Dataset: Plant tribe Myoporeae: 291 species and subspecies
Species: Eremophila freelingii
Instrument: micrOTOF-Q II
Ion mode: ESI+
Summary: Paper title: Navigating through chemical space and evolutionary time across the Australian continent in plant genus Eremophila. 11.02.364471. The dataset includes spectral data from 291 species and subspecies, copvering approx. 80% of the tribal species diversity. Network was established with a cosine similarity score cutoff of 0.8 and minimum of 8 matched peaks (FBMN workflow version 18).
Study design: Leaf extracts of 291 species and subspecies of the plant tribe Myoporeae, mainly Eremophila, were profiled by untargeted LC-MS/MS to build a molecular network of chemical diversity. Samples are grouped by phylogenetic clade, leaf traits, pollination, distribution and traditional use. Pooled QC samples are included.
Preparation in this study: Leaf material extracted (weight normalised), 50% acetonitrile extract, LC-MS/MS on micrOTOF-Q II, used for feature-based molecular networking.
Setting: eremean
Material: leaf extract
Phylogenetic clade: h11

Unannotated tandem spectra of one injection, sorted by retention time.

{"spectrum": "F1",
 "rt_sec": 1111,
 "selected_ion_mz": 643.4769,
 "peaks": [[109.100,165],[149.129,220],[163.143,165],[285.223,137],[287.237,155],[303.231,999],[304.235,302],[305.244,168],[321.242,137],[643.485,266]]}

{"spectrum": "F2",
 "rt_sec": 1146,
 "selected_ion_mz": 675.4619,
 "peaks": [[255.206,139],[283.206,349],[301.215,999],[302.220,172],[303.229,293],[304.248,106],[319.225,425],[321.245,268],[621.452,194],[639.463,180]]}

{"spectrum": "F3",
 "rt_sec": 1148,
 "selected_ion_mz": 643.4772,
 "peaks": [[95.084,166],[109.100,169],[149.133,222],[163.151,126],[247.171,127],[285.218,246],[303.231,999],[304.236,270],[305.245,197],[643.479,223]]}

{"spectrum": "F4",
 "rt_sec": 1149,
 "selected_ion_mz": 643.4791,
 "peaks": [[95.085,94],[109.105,104],[135.116,105],[149.133,96],[247.170,93],[285.224,94],[303.232,999],[304.238,254],[305.253,155],[321.250,199]]}

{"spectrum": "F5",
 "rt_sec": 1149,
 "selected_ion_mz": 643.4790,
 "peaks": [[109.101,114],[135.117,116],[149.133,105],[247.172,169],[285.221,128],[303.232,999],[304.236,244],[305.244,124],[321.240,145],[643.488,321]]}

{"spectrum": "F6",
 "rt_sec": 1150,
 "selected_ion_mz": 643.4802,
 "peaks": [[95.086,121],[109.100,158],[123.115,103],[137.130,131],[149.131,129],[247.165,99],[303.232,999],[304.233,222],[305.250,143],[643.488,374]]}

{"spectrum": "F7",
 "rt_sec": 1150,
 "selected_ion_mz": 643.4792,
 "peaks": [[109.100,212],[123.117,132],[135.115,132],[149.133,79],[285.220,85],[303.230,999],[304.235,217],[305.244,125],[321.241,121],[643.484,193]]}

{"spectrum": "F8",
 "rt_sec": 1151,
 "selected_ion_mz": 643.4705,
 "peaks": [[109.102,185],[123.114,129],[137.130,103],[149.134,114],[285.227,105],[287.233,165],[303.231,999],[304.238,206],[305.247,148],[321.243,178]]}

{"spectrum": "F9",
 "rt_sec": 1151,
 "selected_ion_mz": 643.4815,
 "peaks": [[95.085,108],[109.102,175],[149.133,109],[193.119,98],[285.222,177],[303.234,999],[304.237,181],[305.247,173],[321.240,179],[643.486,205]]}

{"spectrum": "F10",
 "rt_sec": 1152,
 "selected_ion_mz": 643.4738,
 "peaks": [[95.088,100],[109.101,180],[123.116,86],[163.152,123],[285.222,97],[287.238,128],[303.234,999],[304.237,178],[305.249,147],[321.239,154]]}

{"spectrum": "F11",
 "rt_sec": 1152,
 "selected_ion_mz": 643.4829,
 "peaks": [[109.100,109],[135.114,98],[149.131,119],[163.145,128],[285.221,130],[303.233,999],[304.230,235],[305.246,222],[321.239,159],[643.490,273]]}

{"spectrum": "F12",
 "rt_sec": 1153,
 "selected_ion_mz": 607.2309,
 "peaks": [[223.141,666],[547.237,999],[572.423,630],[573.487,595]]}

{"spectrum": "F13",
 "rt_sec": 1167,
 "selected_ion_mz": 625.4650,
 "peaks": [[95.085,183],[163.149,306],[175.154,151],[269.223,280],[285.220,344],[287.236,344],[303.230,999],[304.233,288],[305.247,152],[607.459,177]]}

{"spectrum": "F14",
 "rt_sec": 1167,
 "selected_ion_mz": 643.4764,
 "peaks": [[81.067,113],[109.099,155],[135.116,136],[285.219,116],[287.236,121],[303.229,999],[304.238,353],[305.244,155],[321.246,188],[607.461,138]]}

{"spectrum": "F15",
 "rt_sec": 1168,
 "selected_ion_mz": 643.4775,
 "peaks": [[107.085,136],[109.105,135],[135.118,133],[149.132,129],[257.222,135],[269.224,114],[285.222,135],[303.232,999],[304.237,145],[321.240,131]]}

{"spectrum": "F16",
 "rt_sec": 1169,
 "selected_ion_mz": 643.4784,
 "peaks": [[81.069,128],[109.100,269],[135.117,107],[161.135,117],[163.147,114],[269.226,108],[285.218,158],[303.234,999],[304.240,182],[321.241,199]]}

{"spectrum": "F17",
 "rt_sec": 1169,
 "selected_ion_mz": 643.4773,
 "peaks": [[81.069,105],[109.103,166],[149.136,232],[285.226,166],[287.234,102],[303.233,999],[304.239,192],[305.241,139],[321.245,214],[643.486,350]]}

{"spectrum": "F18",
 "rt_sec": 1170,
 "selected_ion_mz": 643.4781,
 "peaks": [[95.084,186],[97.099,98],[109.101,105],[135.117,137],[285.222,100],[287.238,176],[303.232,999],[304.234,300],[305.252,115],[321.234,124]]}

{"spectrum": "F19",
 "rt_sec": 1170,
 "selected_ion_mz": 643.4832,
 "peaks": [[95.082,161],[109.099,144],[121.103,99],[149.132,121],[163.142,113],[285.220,146],[303.230,999],[304.236,189],[305.246,140],[321.239,122]]}

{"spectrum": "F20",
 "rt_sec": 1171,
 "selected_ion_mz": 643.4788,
 "peaks": [[109.101,185],[123.117,139],[149.134,208],[163.147,141],[285.223,185],[303.232,999],[304.236,336],[305.246,147],[321.244,198],[607.464,141]]}

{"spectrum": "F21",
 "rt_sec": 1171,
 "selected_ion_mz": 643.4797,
 "peaks": [[95.085,104],[109.100,165],[149.133,161],[163.151,102],[285.220,214],[303.232,999],[304.237,332],[305.246,141],[321.243,255],[643.487,302]]}

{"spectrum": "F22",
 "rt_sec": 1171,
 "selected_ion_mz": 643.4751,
 "peaks": [[109.100,136],[121.103,75],[149.128,97],[247.167,72],[285.215,123],[303.231,999],[304.239,245],[305.258,69],[321.243,164],[643.481,243]]}

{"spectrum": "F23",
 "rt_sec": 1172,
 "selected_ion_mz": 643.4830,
 "peaks": [[95.084,70],[107.090,81],[109.100,148],[135.113,102],[149.130,101],[285.219,135],[303.232,999],[304.234,236],[305.242,152],[321.239,95]]}

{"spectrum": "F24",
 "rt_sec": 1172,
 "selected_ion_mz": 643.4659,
 "peaks": [[81.070,83],[109.100,125],[161.129,88],[207.140,89],[285.220,126],[303.229,999],[304.239,143],[305.246,156],[321.249,170],[607.472,85]]}

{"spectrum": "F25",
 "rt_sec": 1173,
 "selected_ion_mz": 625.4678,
 "peaks": [[95.085,96],[123.118,98],[149.134,93],[161.139,128],[163.149,120],[269.228,209],[285.221,236],[287.231,334],[303.230,999],[304.236,170]]}

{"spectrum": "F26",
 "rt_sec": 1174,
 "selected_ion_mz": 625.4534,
 "peaks": [[109.097,119],[123.115,111],[159.116,133],[193.157,110],[269.228,321],[285.216,334],[287.235,408],[288.238,133],[303.231,999],[304.233,480]]}

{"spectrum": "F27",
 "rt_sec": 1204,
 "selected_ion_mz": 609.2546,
 "peaks": [[205.191,544],[287.123,555],[591.268,999],[591.375,788],[592.261,965]]}

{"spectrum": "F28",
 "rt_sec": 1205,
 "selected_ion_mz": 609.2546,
 "peaks": [[191.169,442],[216.017,539],[227.177,575],[304.237,451],[478.208,442],[531.236,592],[591.257,999],[605.177,486]]}

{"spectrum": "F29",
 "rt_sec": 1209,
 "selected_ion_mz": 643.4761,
 "peaks": [[109.100,179],[149.135,95],[261.205,102],[285.223,141],[287.247,138],[303.229,999],[304.236,208],[305.251,124],[321.239,97],[321.272,133]]}

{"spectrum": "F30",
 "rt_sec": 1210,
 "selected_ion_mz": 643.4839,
 "peaks": [[109.101,182],[121.107,115],[149.131,99],[257.228,89],[285.214,121],[287.239,130],[303.228,999],[304.232,298],[305.251,128],[321.241,132]]}

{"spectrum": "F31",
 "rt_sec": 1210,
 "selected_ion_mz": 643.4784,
 "peaks": [[93.068,95],[109.099,152],[121.102,138],[233.148,97],[247.176,113],[285.220,113],[303.231,999],[304.231,278],[305.246,117],[321.241,145]]}

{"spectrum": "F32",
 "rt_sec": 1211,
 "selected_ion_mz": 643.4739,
 "peaks": [[109.100,140],[137.130,105],[163.147,158],[211.169,102],[257.229,102],[285.221,198],[303.227,999],[304.239,229],[305.244,192],[321.238,179]]}

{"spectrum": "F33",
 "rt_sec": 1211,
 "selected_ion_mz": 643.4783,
 "peaks": [[107.087,80],[109.102,134],[123.117,105],[135.114,77],[149.132,193],[287.234,85],[303.231,999],[304.233,157],[321.241,148],[643.479,298]]}

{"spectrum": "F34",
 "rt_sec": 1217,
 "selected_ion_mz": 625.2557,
 "peaks": [[121.100,222],[175.146,87],[197.141,82],[287.232,144],[303.231,490],[581.249,87],[607.234,80],[607.455,98],[608.481,87],[625.263,999]]}

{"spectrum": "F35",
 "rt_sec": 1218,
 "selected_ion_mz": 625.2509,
 "peaks": [[119.086,359],[161.129,286],[163.145,323],[259.247,241],[269.223,496],[285.237,283],[303.233,999],[305.254,366],[538.256,271],[566.243,235]]}

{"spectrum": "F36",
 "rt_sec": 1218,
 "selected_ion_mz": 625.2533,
 "peaks": [[159.116,298],[287.239,415],[301.208,286],[303.230,999],[304.236,319],[538.256,278],[539.258,283],[565.245,236],[607.465,311],[608.471,314]]}

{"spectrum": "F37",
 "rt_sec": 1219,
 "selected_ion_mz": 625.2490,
 "peaks": [[119.084,396],[121.104,265],[199.156,277],[287.233,532],[303.235,999],[305.240,294],[538.266,369],[581.271,242],[607.220,334],[607.473,334]]}

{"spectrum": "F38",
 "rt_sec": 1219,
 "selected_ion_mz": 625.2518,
 "peaks": [[149.138,43],[285.224,41],[303.244,83],[538.256,62],[565.240,69],[581.268,43],[607.317,52],[607.486,63],[608.455,44],[625.261,999]]}

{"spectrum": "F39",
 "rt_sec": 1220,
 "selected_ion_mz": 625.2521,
 "peaks": [[193.162,333],[287.237,999],[303.236,958],[538.263,407],[565.248,785],[566.226,538],[581.270,382],[607.258,370],[607.477,736],[608.461,349]]}

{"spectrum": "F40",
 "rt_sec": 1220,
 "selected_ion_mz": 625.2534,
 "peaks": [[81.070,48],[119.085,54],[121.102,48],[287.235,91],[303.230,145],[538.297,48],[539.233,50],[607.252,49],[607.496,55],[625.262,999]]}

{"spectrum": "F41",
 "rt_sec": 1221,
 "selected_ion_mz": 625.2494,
 "peaks": [[95.089,230],[119.086,357],[285.219,362],[287.241,362],[303.234,999],[304.236,381],[538.240,246],[565.255,303],[566.258,234],[607.475,339]]}

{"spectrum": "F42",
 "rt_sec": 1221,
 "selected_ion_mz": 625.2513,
 "peaks": [[109.103,426],[121.099,380],[285.224,362],[287.234,659],[303.230,999],[321.244,399],[538.250,366],[566.254,354],[607.251,347],[607.468,663]]}

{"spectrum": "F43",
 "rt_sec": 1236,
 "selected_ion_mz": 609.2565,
 "peaks": [[109.101,388],[591.253,999],[592.261,374]]}

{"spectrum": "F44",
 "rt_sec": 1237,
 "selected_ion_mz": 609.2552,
 "peaks": [[303.226,149],[509.369,138],[531.248,166],[591.257,999],[592.257,333]]}

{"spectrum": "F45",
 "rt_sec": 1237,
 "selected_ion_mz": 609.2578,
 "peaks": [[531.227,192],[531.408,112],[550.224,121],[577.254,151],[591.255,999],[592.265,459],[592.332,210],[593.248,119]]}

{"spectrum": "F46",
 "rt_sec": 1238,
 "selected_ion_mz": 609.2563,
 "peaks": [[531.238,254],[532.245,106],[549.243,98],[550.272,67],[557.408,73],[559.243,188],[564.391,67],[591.261,999],[592.263,587],[593.273,143]]}

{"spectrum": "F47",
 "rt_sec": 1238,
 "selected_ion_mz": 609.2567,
 "peaks": [[531.243,152],[532.249,79],[549.323,86],[550.250,82],[559.230,113],[559.296,103],[577.249,96],[591.263,999],[591.366,134],[592.277,402]]}

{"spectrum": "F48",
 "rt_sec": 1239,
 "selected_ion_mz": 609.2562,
 "peaks": [[531.246,140],[532.230,51],[550.244,42],[559.254,108],[591.255,999],[592.268,265],[593.249,56]]}

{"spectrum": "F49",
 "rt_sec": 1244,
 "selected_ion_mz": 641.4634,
 "peaks": [[109.102,70],[267.206,87],[285.222,246],[286.285,75],[301.204,70],[303.232,999],[304.238,204],[319.223,78],[321.255,83],[624.473,65]]}

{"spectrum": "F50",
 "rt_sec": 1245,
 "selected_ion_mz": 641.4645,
 "peaks": [[119.088,66],[161.134,73],[175.146,69],[201.165,93],[285.225,199],[286.225,87],[301.211,94],[303.229,999],[304.233,246],[321.244,132]]}

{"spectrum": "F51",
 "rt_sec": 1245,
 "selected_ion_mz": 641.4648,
 "peaks": [[119.084,108],[123.119,86],[179.145,69],[201.160,131],[267.213,68],[285.220,200],[286.223,89],[303.232,999],[304.235,242],[623.480,68]]}

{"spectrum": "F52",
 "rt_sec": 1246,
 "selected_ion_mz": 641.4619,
 "peaks": [[119.085,60],[201.161,82],[257.222,72],[285.221,310],[301.216,59],[303.233,999],[304.237,185],[321.239,140],[322.243,67],[623.475,59]]}

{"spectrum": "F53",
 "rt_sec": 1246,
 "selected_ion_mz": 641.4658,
 "peaks": [[109.102,100],[119.084,74],[161.131,83],[179.141,88],[267.212,112],[285.225,199],[301.217,74],[303.232,999],[304.236,314],[321.241,126]]}

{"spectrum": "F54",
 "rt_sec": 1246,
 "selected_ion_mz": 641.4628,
 "peaks": [[119.083,92],[193.164,69],[201.169,74],[267.209,93],[285.222,250],[301.214,115],[303.231,999],[304.235,262],[321.239,95],[623.451,69]]}

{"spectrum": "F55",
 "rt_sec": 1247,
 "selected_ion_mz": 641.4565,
 "peaks": [[175.149,53],[267.209,60],[285.222,216],[301.217,54],[303.232,999],[304.235,262],[319.221,62],[321.239,94],[623.464,75],[624.482,51]]}

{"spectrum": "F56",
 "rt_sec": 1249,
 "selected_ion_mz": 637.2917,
 "peaks": [[205.154,56],[285.229,66],[525.184,58],[581.237,999],[582.246,269],[583.243,55]]}

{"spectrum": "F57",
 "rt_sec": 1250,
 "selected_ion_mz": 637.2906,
 "peaks": [[303.223,60],[393.081,83],[525.170,147],[525.243,76],[581.242,999],[582.243,473],[583.240,56],[583.302,65]]}

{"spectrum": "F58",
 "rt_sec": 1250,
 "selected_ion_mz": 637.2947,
 "peaks": [[147.123,56],[285.216,56],[337.020,53],[393.096,110],[406.277,54],[525.185,121],[525.273,56],[581.242,999],[582.248,344],[583.268,69]]}

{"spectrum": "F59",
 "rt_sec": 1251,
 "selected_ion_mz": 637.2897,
 "peaks": [[187.862,47],[283.219,66],[393.084,99],[525.176,144],[581.244,999],[582.241,338],[583.343,57],[633.883,48]]}

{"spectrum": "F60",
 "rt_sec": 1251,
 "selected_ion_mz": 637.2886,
 "peaks": [[111.085,70],[147.123,58],[303.231,78],[496.846,53],[525.188,102],[525.378,69],[581.247,999],[582.245,369],[583.266,68]]}

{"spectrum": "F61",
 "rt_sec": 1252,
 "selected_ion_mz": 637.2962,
 "peaks": [[303.233,104],[337.034,56],[393.048,72],[393.108,62],[499.362,50],[525.185,119],[581.242,947],[582.247,393],[583.238,71],[637.304,999]]}

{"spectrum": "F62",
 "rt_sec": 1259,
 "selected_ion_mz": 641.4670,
 "peaks": [[109.101,134],[147.115,118],[149.134,97],[247.166,96],[267.222,116],[285.220,292],[303.233,999],[304.232,289],[321.241,205],[623.474,127]]}

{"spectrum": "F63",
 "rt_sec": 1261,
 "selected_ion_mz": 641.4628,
 "peaks": [[109.100,101],[149.133,88],[257.222,91],[285.222,205],[303.233,999],[304.234,331],[321.245,216],[623.462,150],[623.531,83],[624.491,82]]}

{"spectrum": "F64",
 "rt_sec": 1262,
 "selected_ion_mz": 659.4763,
 "peaks": [[257.220,101],[267.210,86],[285.222,255],[303.232,999],[304.235,228],[321.242,414],[322.246,70],[623.460,405],[623.628,67],[624.470,329]]}

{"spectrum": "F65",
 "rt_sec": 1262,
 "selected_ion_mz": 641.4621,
 "peaks": [[109.104,76],[201.165,90],[257.224,83],[267.212,102],[285.223,239],[303.233,999],[304.236,267],[321.242,232],[623.467,191],[624.461,90]]}

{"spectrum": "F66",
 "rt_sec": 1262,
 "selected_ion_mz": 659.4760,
 "peaks": [[81.067,83],[109.102,83],[267.210,81],[285.225,191],[303.231,999],[304.239,217],[321.247,225],[322.244,114],[623.465,435],[624.473,241]]}

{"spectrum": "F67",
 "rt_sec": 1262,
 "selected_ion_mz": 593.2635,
 "peaks": [[219.166,32],[581.684,30],[591.279,56],[593.271,999]]}

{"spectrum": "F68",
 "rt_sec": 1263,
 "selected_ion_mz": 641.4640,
 "peaks": [[135.116,63],[201.167,82],[267.213,90],[285.221,230],[286.221,71],[303.232,999],[304.236,190],[321.243,279],[623.472,171],[624.479,87]]}

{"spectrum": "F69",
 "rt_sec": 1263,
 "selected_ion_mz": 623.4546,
 "peaks": [[95.086,128],[109.101,240],[135.115,150],[161.136,158],[247.186,136],[257.230,130],[267.212,149],[285.219,418],[303.230,999],[304.231,237]]}

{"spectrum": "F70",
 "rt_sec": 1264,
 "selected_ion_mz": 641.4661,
 "peaks": [[109.104,74],[149.132,72],[201.164,90],[257.226,65],[285.222,271],[303.233,999],[304.234,235],[321.244,181],[623.457,176],[624.477,77]]}

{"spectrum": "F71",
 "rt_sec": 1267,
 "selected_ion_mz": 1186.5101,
 "peaks": [[593.273,999],[593.621,22],[594.284,377],[595.280,115],[596.299,26]]}

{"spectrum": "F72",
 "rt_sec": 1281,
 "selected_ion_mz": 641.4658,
 "peaks": [[109.100,172],[123.114,130],[149.132,135],[163.147,105],[285.224,269],[303.232,999],[304.239,252],[321.239,140],[623.471,105],[641.473,107]]}

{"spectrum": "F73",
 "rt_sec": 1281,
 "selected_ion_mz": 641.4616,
 "peaks": [[109.106,108],[121.101,92],[161.132,94],[201.164,106],[267.216,105],[285.222,339],[303.231,999],[304.233,228],[319.228,91],[321.243,178]]}

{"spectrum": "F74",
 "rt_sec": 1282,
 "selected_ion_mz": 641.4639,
 "peaks": [[109.101,100],[149.131,92],[161.133,88],[201.165,95],[267.213,113],[285.218,173],[303.230,999],[304.236,191],[321.241,275],[641.473,181]]}

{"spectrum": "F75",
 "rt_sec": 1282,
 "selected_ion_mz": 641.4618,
 "peaks": [[95.086,74],[109.102,116],[135.117,98],[161.131,77],[201.162,130],[267.211,98],[285.221,211],[303.231,999],[304.236,315],[321.245,167]]}

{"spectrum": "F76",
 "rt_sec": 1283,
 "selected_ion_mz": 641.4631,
 "peaks": [[109.103,106],[135.122,72],[149.135,94],[161.133,70],[201.167,75],[267.207,78],[285.221,230],[303.232,999],[304.239,191],[321.246,137]]}

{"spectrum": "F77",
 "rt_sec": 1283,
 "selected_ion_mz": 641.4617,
 "peaks": [[135.116,100],[149.133,82],[201.166,80],[267.210,96],[285.225,174],[286.220,77],[303.232,999],[304.235,297],[321.248,131],[641.471,146]]}

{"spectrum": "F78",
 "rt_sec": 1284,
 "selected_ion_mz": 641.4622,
 "peaks": [[95.084,62],[109.101,77],[135.116,65],[201.163,67],[267.216,74],[285.219,266],[303.232,999],[304.236,178],[321.245,136],[641.469,89]]}

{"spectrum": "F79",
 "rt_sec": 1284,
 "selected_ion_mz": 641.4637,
 "peaks": [[135.119,91],[149.132,114],[201.163,90],[247.174,74],[267.208,95],[285.222,267],[286.233,70],[303.231,999],[304.237,261],[321.242,185]]}

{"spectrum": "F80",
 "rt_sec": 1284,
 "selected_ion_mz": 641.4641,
 "peaks": [[109.102,115],[135.115,72],[149.131,90],[163.146,68],[201.164,123],[267.209,105],[285.220,241],[303.230,999],[304.234,185],[321.245,145]]}

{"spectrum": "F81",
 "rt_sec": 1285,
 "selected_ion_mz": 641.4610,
 "peaks": [[109.100,93],[135.118,72],[149.132,72],[201.167,79],[257.227,83],[267.207,111],[285.220,233],[303.231,999],[304.233,224],[321.244,133]]}

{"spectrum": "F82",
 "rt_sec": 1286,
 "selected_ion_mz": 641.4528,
 "peaks": [[109.101,53],[135.117,50],[161.132,54],[163.147,70],[257.227,53],[267.209,107],[285.220,268],[303.233,999],[304.234,302],[321.236,161]]}

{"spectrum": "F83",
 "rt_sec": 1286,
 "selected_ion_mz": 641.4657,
 "peaks": [[95.085,77],[109.101,87],[135.120,81],[149.133,96],[179.141,78],[201.164,72],[285.222,224],[303.230,999],[304.231,231],[321.242,108]]}

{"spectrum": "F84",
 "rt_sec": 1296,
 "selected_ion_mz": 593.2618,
 "peaks": [[150.151,515],[533.251,999],[534.266,523]]}

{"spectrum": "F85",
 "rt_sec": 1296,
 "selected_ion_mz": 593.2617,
 "peaks": [[179.072,232],[199.169,263],[205.127,263],[533.247,999],[533.323,397],[534.264,379]]}

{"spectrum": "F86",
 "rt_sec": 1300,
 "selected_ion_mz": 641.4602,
 "peaks": [[109.101,149],[133.099,125],[201.163,125],[267.202,119],[285.225,189],[303.231,999],[304.235,179],[319.224,195],[321.240,277],[623.463,272]]}

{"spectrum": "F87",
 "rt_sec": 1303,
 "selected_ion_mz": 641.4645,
 "peaks": [[109.100,76],[149.130,101],[179.144,55],[257.232,60],[285.220,231],[303.232,999],[304.238,210],[321.238,212],[322.253,55],[624.465,68]]}

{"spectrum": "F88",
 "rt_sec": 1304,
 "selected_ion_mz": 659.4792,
 "peaks": [[149.133,88],[169.153,70],[267.210,79],[285.222,230],[303.233,999],[304.235,280],[321.241,189],[322.241,75],[623.461,305],[624.462,222]]}

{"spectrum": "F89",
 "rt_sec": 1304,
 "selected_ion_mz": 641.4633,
 "peaks": [[93.070,57],[149.131,86],[161.130,69],[201.164,80],[257.229,68],[267.209,75],[285.219,231],[303.230,999],[304.236,279],[321.242,203]]}

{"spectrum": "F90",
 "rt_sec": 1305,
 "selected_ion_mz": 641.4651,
 "peaks": [[109.100,83],[161.132,80],[201.163,137],[257.225,86],[267.212,81],[285.222,202],[303.231,999],[304.235,183],[321.243,186],[641.466,160]]}

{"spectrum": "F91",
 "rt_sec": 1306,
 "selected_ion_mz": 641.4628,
 "peaks": [[109.100,64],[149.130,67],[201.163,109],[247.170,66],[257.223,59],[285.221,195],[303.230,999],[304.237,255],[321.246,114],[641.471,172]]}

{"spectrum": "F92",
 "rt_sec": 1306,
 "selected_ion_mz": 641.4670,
 "peaks": [[109.100,140],[121.101,97],[123.115,74],[149.132,82],[267.211,79],[285.220,266],[303.231,999],[304.236,234],[321.244,186],[322.246,74]]}

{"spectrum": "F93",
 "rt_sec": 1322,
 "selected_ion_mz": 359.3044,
 "peaks": [[67.053,191],[71.085,729],[81.070,338],[83.087,464],[85.101,999],[95.086,812],[97.101,332],[109.101,475],[123.115,186],[267.268,306]]}

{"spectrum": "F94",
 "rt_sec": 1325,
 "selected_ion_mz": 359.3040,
 "peaks": [[67.053,284],[71.085,999],[81.070,529],[83.085,275],[85.102,723],[95.087,606],[97.100,256],[109.102,587],[111.117,233],[123.116,232]]}

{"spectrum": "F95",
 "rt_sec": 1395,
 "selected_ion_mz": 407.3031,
 "peaks": [[107.086,198],[118.084,55],[121.065,78],[133.102,165],[135.117,155],[137.053,65],[161.095,205],[162.100,61],[179.106,999],[180.104,139]]}

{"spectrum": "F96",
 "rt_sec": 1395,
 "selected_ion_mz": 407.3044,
 "peaks": [[91.054,79],[93.072,116],[107.086,103],[133.100,163],[135.126,89],[151.104,99],[161.097,247],[179.108,999],[180.108,149],[229.223,62]]}

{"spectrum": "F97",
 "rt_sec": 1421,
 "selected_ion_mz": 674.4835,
 "peaks": [[255.211,132],[273.231,94],[285.219,118],[301.234,127],[303.229,272],[319.227,445],[320.229,162],[639.462,999],[640.462,534],[641.473,98]]}

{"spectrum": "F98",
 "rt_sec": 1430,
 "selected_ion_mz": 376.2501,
 "peaks": [[209.126,416],[292.203,458],[293.183,333],[302.183,999],[302.371,333]]}

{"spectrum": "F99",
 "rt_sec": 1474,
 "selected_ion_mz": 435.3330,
 "peaks": [[93.067,104],[107.083,176],[133.102,208],[135.115,79],[137.094,53],[161.097,234],[179.107,999],[180.109,118],[197.117,57]]}

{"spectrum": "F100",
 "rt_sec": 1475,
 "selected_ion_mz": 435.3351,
 "peaks": [[93.071,63],[107.086,86],[133.099,137],[135.116,81],[161.095,179],[179.107,999],[180.112,130],[180.195,44],[181.160,49],[376.258,50]]}

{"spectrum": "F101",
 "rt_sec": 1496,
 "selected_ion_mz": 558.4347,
 "peaks": [[151.108,71],[161.131,88],[163.144,85],[203.174,62],[285.219,246],[286.222,67],[303.231,999],[304.231,235],[321.242,324],[322.247,72]]}

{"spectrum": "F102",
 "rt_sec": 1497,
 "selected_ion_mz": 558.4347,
 "peaks": [[135.074,73],[161.135,67],[203.179,118],[267.208,84],[285.223,298],[286.221,93],[303.232,999],[304.237,169],[321.242,578],[322.248,104]]}

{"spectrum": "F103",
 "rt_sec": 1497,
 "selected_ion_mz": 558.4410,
 "peaks": [[201.167,105],[219.169,91],[257.225,91],[267.209,97],[285.223,395],[286.227,124],[303.233,999],[304.233,357],[321.243,456],[322.243,106]]}

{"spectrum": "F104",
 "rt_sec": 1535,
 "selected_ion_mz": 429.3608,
 "peaks": [[81.070,64],[85.102,99],[149.094,68],[163.112,148],[165.091,999],[166.101,58],[191.105,191],[205.118,104],[219.138,63],[401.365,57]]}

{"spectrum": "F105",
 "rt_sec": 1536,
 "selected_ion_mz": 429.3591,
 "peaks": [[85.103,58],[95.087,71],[135.125,58],[163.115,119],[165.092,999],[166.098,58],[177.094,62],[191.107,110],[201.124,76],[205.122,157]]}

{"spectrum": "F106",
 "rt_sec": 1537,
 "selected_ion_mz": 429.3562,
 "peaks": [[71.085,107],[83.088,83],[163.113,214],[165.093,999],[166.094,107],[177.096,185],[191.110,126],[205.124,131],[292.225,75],[373.302,70]]}
